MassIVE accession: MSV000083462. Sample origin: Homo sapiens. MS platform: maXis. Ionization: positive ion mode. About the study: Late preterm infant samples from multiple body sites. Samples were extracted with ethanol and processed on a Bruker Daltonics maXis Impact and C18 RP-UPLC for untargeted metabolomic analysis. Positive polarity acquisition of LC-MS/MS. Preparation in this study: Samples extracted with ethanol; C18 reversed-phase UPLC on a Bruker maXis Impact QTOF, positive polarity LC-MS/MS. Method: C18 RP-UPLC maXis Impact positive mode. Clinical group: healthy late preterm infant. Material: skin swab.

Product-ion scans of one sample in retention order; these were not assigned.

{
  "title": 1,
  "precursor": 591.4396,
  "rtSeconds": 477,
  "msms": [[393.365,2],[411.372,100],[412.376,34],[413.381,4],[429.384,4],[430.389,1],[589.443,31],[591.443,3]]
}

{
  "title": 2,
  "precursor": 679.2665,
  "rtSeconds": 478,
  "msms": [[337.112,44],[338.116,10],[339.117,1],[365.145,100],[366.146,21],[367.154,3],[368.152,1],[677.499,55]]
}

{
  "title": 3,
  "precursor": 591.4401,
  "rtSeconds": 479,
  "msms": [[157.105,1],[337.114,1],[393.360,2],[411.371,100],[412.376,29],[413.379,5],[429.386,3],[589.443,24],[591.446,3]]
}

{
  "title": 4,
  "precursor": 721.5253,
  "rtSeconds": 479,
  "msms": [[337.112,3],[348.262,2],[411.366,2],[718.450,3],[718.564,2],[719.455,5],[721.524,100]]
}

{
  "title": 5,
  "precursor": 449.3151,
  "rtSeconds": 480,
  "msms": [[95.088,6],[447.318,12],[449.313,100]]
}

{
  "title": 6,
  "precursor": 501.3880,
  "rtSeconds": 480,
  "msms": [[433.207,2],[459.311,1],[498.378,1],[499.386,21],[501.388,100]]
}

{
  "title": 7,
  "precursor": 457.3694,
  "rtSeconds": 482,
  "msms": [[95.088,6],[109.105,4],[121.105,4],[133.105,4],[135.121,4],[147.118,5],[159.117,4],[161.138,4],[173.140,5],[175.153,6],[187.153,6],[189.167,6],[191.183,4],[203.189,4],[215.147,6],[217.160,4],[283.214,4],[313.261,4],[403.352,5],[419.335,4],[421.355,50],[422.360,21],[423.371,5],[437.352,16],[438.355,4],[439.367,17],[440.368,8],[455.365,100]]
}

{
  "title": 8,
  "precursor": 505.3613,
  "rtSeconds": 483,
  "msms": [[502.391,48],[503.309,3],[503.394,17],[505.363,100]]
}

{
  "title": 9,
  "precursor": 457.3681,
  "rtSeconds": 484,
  "msms": [[95.087,7],[119.089,6],[121.102,6],[123.085,6],[133.106,11],[135.123,6],[145.101,6],[149.057,8],[149.100,8],[175.151,8],[187.149,6],[189.170,8],[191.184,8],[193.164,9],[203.147,6],[205.164,6],[217.158,7],[293.143,6],[404.349,8],[421.355,53],[422.361,25],[437.351,10],[439.372,17],[440.370,6],[455.364,100]]
}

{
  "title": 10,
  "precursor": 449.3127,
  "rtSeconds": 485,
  "msms": [[321.245,4],[447.315,10],[449.314,100]]
}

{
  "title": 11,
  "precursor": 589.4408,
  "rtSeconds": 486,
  "msms": [[175.113,2],[209.124,2],[317.176,2],[337.108,2],[411.296,1],[411.371,100],[412.374,26],[413.375,2],[429.383,5],[430.390,2],[587.376,2],[587.432,2],[589.443,84]]
}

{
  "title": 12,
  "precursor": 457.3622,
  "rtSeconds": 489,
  "msms": [[121.106,1],[135.119,2],[215.148,1],[421.357,5],[422.358,2],[437.349,5],[439.370,2],[440.375,1],[455.362,12],[457.361,100]]
}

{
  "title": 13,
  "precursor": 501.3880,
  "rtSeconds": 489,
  "msms": [[443.224,2],[498.283,4],[498.372,2],[499.302,2],[499.390,20],[501.387,100]]
}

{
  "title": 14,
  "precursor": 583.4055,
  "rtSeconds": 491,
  "msms": [[152.999,7],[162.979,6],[180.995,29],[199.005,8],[200.007,3],[216.998,5],[219.009,7],[220.010,3],[235.003,18],[236.007,6],[237.012,4],[237.058,10],[244.991,6],[245.994,7],[263.000,61],[264.006,28],[265.007,13],[292.070,4],[319.066,10],[337.076,3],[375.134,3],[376.135,3],[394.146,6],[450.208,5],[581.402,4],[583.405,100]]
}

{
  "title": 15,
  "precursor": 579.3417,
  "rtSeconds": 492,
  "msms": [[145.009,2],[152.998,7],[162.982,7],[180.993,44],[181.998,2],[191.016,3],[199.005,10],[207.010,2],[216.995,8],[219.010,8],[235.005,32],[236.009,3],[237.057,9],[244.990,20],[263.001,100],[264.004,10],[265.006,2],[275.073,2],[281.011,4],[291.069,4],[293.122,4],[319.065,14],[320.067,2],[337.079,2],[347.135,2],[375.128,3],[393.139,7],[449.204,7]]
}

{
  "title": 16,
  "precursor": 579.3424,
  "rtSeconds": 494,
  "msms": [[145.007,2],[152.997,7],[162.982,8],[180.993,45],[181.997,2],[188.999,2],[191.015,3],[199.004,10],[216.994,7],[219.010,9],[235.005,34],[236.008,2],[237.056,9],[244.989,20],[245.992,2],[263.001,100],[264.004,10],[275.075,3],[281.011,4],[291.069,3],[293.120,3],[319.065,16],[320.067,3],[337.077,3],[375.130,6],[393.140,7],[449.202,7],[450.208,2]]
}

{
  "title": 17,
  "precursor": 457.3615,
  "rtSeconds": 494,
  "msms": [[127.042,8],[149.063,3],[153.026,4],[171.032,4],[199.029,31],[217.040,5],[421.354,3],[437.338,3],[455.352,4],[457.358,100]]
}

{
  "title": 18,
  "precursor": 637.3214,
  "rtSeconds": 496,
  "msms": [[147.119,6],[169.079,1],[189.169,1],[239.052,2],[260.993,1],[283.114,2],[295.118,2],[296.122,1],[325.206,3],[337.031,21],[337.109,3],[338.038,2],[338.110,1],[393.095,34],[394.099,5],[449.162,1],[469.126,5],[470.135,1],[525.193,31],[526.195,8],[527.192,2],[581.256,100],[582.258,31],[583.260,6],[635.449,1],[637.319,37]]
}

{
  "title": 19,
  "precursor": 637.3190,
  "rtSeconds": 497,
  "msms": [[133.106,1],[147.120,8],[148.124,1],[163.019,1],[189.169,2],[227.046,1],[239.051,4],[260.996,1],[295.115,2],[325.204,4],[337.031,28],[337.112,3],[338.032,3],[339.030,1],[355.040,2],[393.095,36],[394.098,8],[449.168,1],[469.131,6],[470.128,1],[525.191,34],[526.195,10],[527.196,2],[581.255,100],[582.259,31],[583.261,5],[635.431,1],[637.320,38]]
}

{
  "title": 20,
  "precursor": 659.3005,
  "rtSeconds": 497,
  "msms": [[601.326,7],[656.461,5],[657.468,19],[659.302,100]]
}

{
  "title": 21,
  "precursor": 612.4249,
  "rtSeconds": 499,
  "msms": [[180.993,2],[267.162,3],[269.141,6],[283.266,6],[315.109,2],[317.175,7],[609.374,2],[609.421,5],[610.425,3],[612.426,100]]
}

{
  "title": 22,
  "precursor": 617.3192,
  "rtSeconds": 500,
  "msms": [[167.072,7],[179.070,9],[259.038,18],[269.140,24],[275.035,11],[289.947,9],[315.102,19],[317.182,10],[331.097,11],[331.962,13],[351.969,12],[353.963,5],[389.180,12],[393.972,16],[395.973,6],[413.983,15],[415.980,19],[455.997,21],[476.006,20],[477.998,34],[540.017,81],[543.250,9],[558.027,39],[561.255,10],[613.927,5],[614.442,6],[615.436,10],[617.321,100]]
}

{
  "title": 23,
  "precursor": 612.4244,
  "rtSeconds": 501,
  "msms": [[117.093,2],[133.103,2],[180.997,2],[259.039,2],[265.129,2],[269.138,5],[283.271,2],[317.182,3],[331.108,2],[417.250,2],[561.257,3],[609.361,3],[609.421,6],[609.923,2],[610.366,3],[612.427,100]]
}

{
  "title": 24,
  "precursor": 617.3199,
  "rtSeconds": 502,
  "msms": [[179.073,10],[195.066,4],[259.039,12],[269.143,18],[270.145,4],[275.034,7],[291.940,4],[315.103,22],[316.105,5],[317.175,5],[331.098,4],[331.963,5],[333.114,5],[389.179,16],[393.977,9],[413.985,6],[415.978,6],[455.997,10],[476.005,13],[478.000,19],[540.018,51],[543.242,7],[558.032,17],[561.255,12],[613.931,4],[614.433,9],[615.436,7],[617.319,100]]
}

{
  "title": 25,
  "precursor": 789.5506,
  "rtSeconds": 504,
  "msms": [[95.053,1],[184.078,2],[309.284,2],[310.288,3],[337.113,3],[365.140,3],[445.241,2],[475.328,2],[551.334,1],[552.334,1],[787.522,3],[789.549,100]]
}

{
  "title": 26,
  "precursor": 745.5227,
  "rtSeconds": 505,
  "msms": [[309.287,1],[310.287,2],[311.284,1],[337.103,1],[743.474,1],[745.522,100]]
}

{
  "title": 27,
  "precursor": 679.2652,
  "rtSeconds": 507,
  "msms": [[243.108,2],[309.285,11],[310.289,3],[337.111,44],[338.114,10],[365.144,100],[366.098,2],[366.147,25],[367.149,3],[675.473,1],[677.472,2]]
}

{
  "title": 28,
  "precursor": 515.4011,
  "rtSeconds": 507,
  "msms": [[513.320,5],[513.372,17],[515.397,100]]
}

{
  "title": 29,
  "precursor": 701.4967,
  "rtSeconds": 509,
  "msms": [[337.108,3],[365.144,5],[698.472,6],[699.488,5],[701.493,100]]
}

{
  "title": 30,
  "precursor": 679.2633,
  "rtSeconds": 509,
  "msms": [[309.286,6],[310.288,1],[337.112,45],[338.116,7],[339.112,1],[365.031,1],[365.143,100],[366.147,24],[367.149,4],[676.518,2],[677.434,3],[677.487,3]]
}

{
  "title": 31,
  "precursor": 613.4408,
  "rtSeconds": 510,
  "msms": [[203.018,1],[230.058,1],[315.103,1],[317.177,3],[318.185,1],[337.112,1],[427.362,1],[611.418,14],[611.918,12],[613.440,100]]
}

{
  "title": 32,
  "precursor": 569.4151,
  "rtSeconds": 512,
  "msms": [[368.356,2],[567.400,3],[567.868,2],[569.413,100]]
}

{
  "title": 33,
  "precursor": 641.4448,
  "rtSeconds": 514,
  "msms": [[175.137,2],[325.205,9],[326.209,4],[337.107,7],[338.114,2],[505.346,2],[638.448,2],[639.409,4],[639.463,5],[641.446,100]]
}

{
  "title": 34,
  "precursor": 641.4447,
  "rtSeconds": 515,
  "msms": [[117.093,1],[313.202,1],[325.204,7],[331.219,1],[337.109,5],[505.348,1],[638.448,2],[639.429,2],[641.445,100]]
}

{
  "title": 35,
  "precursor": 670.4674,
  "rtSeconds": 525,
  "msms": [[325.203,2],[365.138,5],[563.384,1],[667.415,5],[667.517,4],[668.433,3],[668.523,2],[670.466,100]]
}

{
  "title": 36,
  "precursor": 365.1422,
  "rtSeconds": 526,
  "msms": [[95.088,8],[159.118,10],[365.143,100]]
}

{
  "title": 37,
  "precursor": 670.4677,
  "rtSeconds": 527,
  "msms": [[325.202,1],[337.104,1],[365.143,2],[366.147,1],[389.257,1],[447.302,1],[505.341,1],[621.444,1],[667.419,2],[667.491,3],[668.398,1],[668.515,1],[670.466,100]]
}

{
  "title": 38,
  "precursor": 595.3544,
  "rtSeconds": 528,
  "msms": [[310.319,3],[465.212,3],[483.227,3],[537.269,3],[539.296,10],[540.296,6],[593.337,12],[593.442,4],[595.355,100]]
}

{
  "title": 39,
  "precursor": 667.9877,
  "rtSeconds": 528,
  "msms": [[99.083,43],[117.093,54],[175.138,44],[233.178,40],[325.200,67],[365.140,100],[407.219,54],[447.290,56],[664.471,53],[665.464,80],[666.482,51]]
}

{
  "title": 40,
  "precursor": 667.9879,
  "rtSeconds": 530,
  "msms": [[175.137,53],[325.202,87],[365.143,65],[407.209,54],[447.301,80],[505.335,50],[664.483,70],[665.447,82],[665.494,100],[666.440,81]]
}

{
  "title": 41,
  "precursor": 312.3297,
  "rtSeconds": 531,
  "msms": [[88.077,9],[105.035,13],[149.061,34],[310.317,3],[312.331,100]]
}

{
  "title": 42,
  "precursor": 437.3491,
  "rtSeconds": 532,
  "msms": [[121.102,1],[133.103,1],[137.100,1],[173.137,1],[191.186,1],[419.337,2],[437.348,100]]
}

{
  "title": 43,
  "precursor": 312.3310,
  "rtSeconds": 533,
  "msms": [[105.035,26],[116.973,12],[135.086,7],[139.987,14],[141.980,5],[149.061,80],[150.063,5],[312.331,100]]
}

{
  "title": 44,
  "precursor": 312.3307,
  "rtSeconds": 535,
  "msms": [[105.035,21],[116.970,8],[118.968,8],[135.083,9],[139.992,5],[141.985,6],[149.063,100],[312.331,89]]
}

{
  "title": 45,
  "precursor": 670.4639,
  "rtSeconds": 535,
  "msms": [[115.076,7],[197.010,7],[215.021,5],[271.083,10],[325.203,5],[365.145,9],[407.210,6],[667.416,17],[667.493,7],[668.411,6],[668.444,7],[670.464,100]]
}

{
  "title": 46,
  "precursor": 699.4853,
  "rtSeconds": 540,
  "msms": [[117.093,1],[157.108,1],[175.132,2],[186.125,1],[233.178,1],[313.203,1],[337.109,1],[384.334,1],[389.251,2],[401.235,1],[447.295,1],[505.340,1],[563.377,1],[621.443,1],[696.465,1],[697.480,1],[697.970,1],[699.485,100]]
}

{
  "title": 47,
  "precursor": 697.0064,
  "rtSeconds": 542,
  "msms": [[117.092,74],[133.086,35],[311.304,42],[337.112,38],[371.242,54],[384.330,83],[389.255,70],[401.363,34],[447.293,100],[505.347,37],[563.382,44],[679.467,43],[693.473,89],[694.469,76],[695.474,51]]
}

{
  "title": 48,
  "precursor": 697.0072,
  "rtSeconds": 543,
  "msms": [[115.075,4],[131.088,4],[215.183,3],[337.112,4],[355.303,8],[384.332,100],[385.334,6],[389.252,7],[401.357,39],[621.421,4],[665.614,24],[666.609,4],[679.470,4],[694.460,4],[695.499,5]]
}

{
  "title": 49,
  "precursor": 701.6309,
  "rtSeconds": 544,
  "msms": [[105.070,2],[117.096,2],[131.089,3],[133.088,1],[173.132,1],[201.165,2],[355.304,7],[356.318,1],[365.132,2],[367.309,3],[384.332,78],[385.337,21],[386.338,4],[401.276,1],[401.359,34],[402.359,11],[403.374,2],[665.609,24],[666.611,11],[667.614,3],[698.479,40],[698.981,34],[699.486,100],[699.990,72]]
}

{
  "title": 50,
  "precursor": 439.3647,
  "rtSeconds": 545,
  "msms": [[107.090,4],[119.087,4],[121.102,5],[123.117,3],[133.102,8],[135.117,7],[145.107,3],[147.120,3],[149.098,8],[163.117,4],[165.128,3],[173.138,4],[187.149,4],[189.166,3],[191.184,3],[205.164,4],[233.156,3],[233.191,6],[287.239,12],[437.346,4],[439.363,100]]
}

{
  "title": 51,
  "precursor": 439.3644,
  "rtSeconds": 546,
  "msms": [[107.090,4],[121.102,4],[123.119,4],[133.102,6],[137.132,4],[145.104,5],[159.113,4],[161.133,4],[163.149,4],[175.151,4],[189.162,4],[205.199,5],[215.184,6],[233.193,8],[287.241,4],[299.243,4],[421.357,6],[437.344,4],[439.365,100]]
}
